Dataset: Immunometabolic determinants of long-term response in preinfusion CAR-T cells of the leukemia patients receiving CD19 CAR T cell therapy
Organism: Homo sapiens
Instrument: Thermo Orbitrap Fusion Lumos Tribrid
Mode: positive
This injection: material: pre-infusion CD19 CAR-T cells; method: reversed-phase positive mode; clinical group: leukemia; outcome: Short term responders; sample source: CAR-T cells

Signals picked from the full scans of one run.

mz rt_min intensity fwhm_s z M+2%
610.1838 0.30 2.3e5 47 - -
111.9683 0.30 1.9e5 9 - -
219.1743 0.30 1.4e5 18 - -
113.1073 0.31 1.2e6 6 - -
355.0958 0.31 1.8e5 40 - -
131.0451 0.31 1.7e5 50 - -
519.1388 0.32 9.1e5 52 1 -
446.1207 0.32 8.0e5 52 - -
327.0083 0.32 6.8e5 52 - -
185.1537 0.32 6.4e5 52 - -
447.1179 0.32 5.4e5 52 - -
536.1653 0.32 5.3e5 46 1 31
181.1224 0.32 4.3e5 43 - -
462.1467 0.32 4.1e5 47 - -
174.0761 0.32 2.8e5 49 - -
213.1849 0.32 2.5e5 50 - -
390.1121 0.32 2.4e5 13 - -
199.0966 0.32 2.1e5 45 - -
185.0810 0.32 1.9e5 41 - -
120.0556 0.32 1.8e5 46 - -
277.1798 0.32 1.6e5 39 - -
126.0661 0.32 1.6e5 12 - -
147.0553 0.32 1.5e5 48 - -
125.0363 0.33 8.5e5 7 1 -
268.9784 0.33 8.3e5 40 - -
115.0865 0.33 8.2e5 4 - -
115.0389 0.33 3.2e5 49 - -
158.0812 0.33 2.9e5 49 - -
166.0862 0.33 1.5e5 47 - -
124.0393 0.34 1.1e6 21 - -
129.1022 0.34 9.1e5 16 - -
113.0709 0.34 7.8e5 24 - -
153.0659 0.34 4.2e5 50 - -
167.0895 0.34 2.7e5 50 - -
126.1365 0.34 1.8e5 44 - -
173.0808 0.34 1.7e5 31 - -
255.1775 0.35 1.8e5 46 - -
135.0440 0.37 8.2e5 24 - -
139.0501 0.37 7.2e5 18 - -
371.1235 0.37 4.2e5 40 - -
178.2830 0.37 3.0e5 8 - -
193.1224 0.37 2.8e5 49 - -
164.9481 0.37 1.8e5 20 - -
211.1693 0.37 1.6e5 40 - -
195.1380 0.38 5.6e5 51 - -
143.0339 0.38 3.6e5 52 - -
178.2861 0.38 2.9e5 6 - -
224.0683 0.39 2.3e5 18 - -
197.1173 0.39 2.1e5 51 - -
135.0663 0.39 1.4e5 20 - -
115.0753 0.40 7.2e5 6 - -
123.1168 0.40 6.2e5 4 - -
167.0815 0.40 2.9e5 46 - -
128.0454 0.40 1.7e5 17 - -
113.0345 0.41 1.1e6 20 - -
126.0550 0.41 9.7e5 48 - -
173.0920 0.41 6.3e5 51 - -
145.0972 0.41 5.1e5 50 - -
145.0609 0.41 3.3e5 51 - -
169.0971 0.41 3.2e5 50 - -
117.0546 0.41 3.1e5 51 - -
171.1128 0.41 3.1e5 50 - -
159.0652 0.41 2.9e5 27 - -
199.1078 0.41 2.6e5 40 - -
168.0768 0.41 1.6e5 24 - -
137.0457 0.41 1.5e5 33 - -
170.0964 0.41 1.4e5 42 - -
182.0813 0.41 1.4e5 30 - -
371.1290 0.44 4.6e5 50 - -
149.0710 0.44 1.8e5 39 - -
448.1180 0.44 1.7e5 43 - -
112.0505 0.45 1.7e5 48 - -
133.0971 0.45 1.4e5 39 - -
241.2164 0.46 1.9e5 50 - -
114.0661 0.46 1.8e5 35 - -
179.0816 0.47 1.5e5 45 - -
157.1335 0.49 2.3e5 50 - -
154.0863 0.49 1.6e5 50 - -
181.0609 0.49 1.4e5 49 - -
178.2840 0.52 2.8e5 7 - -
139.1116 0.53 6.6e5 4 - -
145.1336 0.53 3.9e5 49 - -
204.0866 0.53 1.6e5 47 - -
115.0865 0.54 9.3e5 12 - -
155.0815 0.54 9.2e5 51 - -
138.0661 0.54 2.8e5 7 - -
269.9778 0.54 1.8e5 40 - -
170.0811 0.55 6.4e5 50 - -
131.0523 0.55 5.1e5 9 - -
137.0709 0.55 3.6e5 11 - -
152.0707 0.55 3.0e5 50 - -
132.1212 0.55 2.9e5 48 - -
171.1491 0.55 2.5e5 50 - -
195.1227 0.55 2.5e5 42 - -
161.0920 0.55 2.4e5 50 - -
146.0813 0.55 1.7e5 48 - -
189.1235 0.55 1.7e5 15 - -
180.0770 0.55 1.5e5 13 - -
172.0968 0.55 1.4e5 49 - -
124.0393 0.56 1.0e6 27 - -
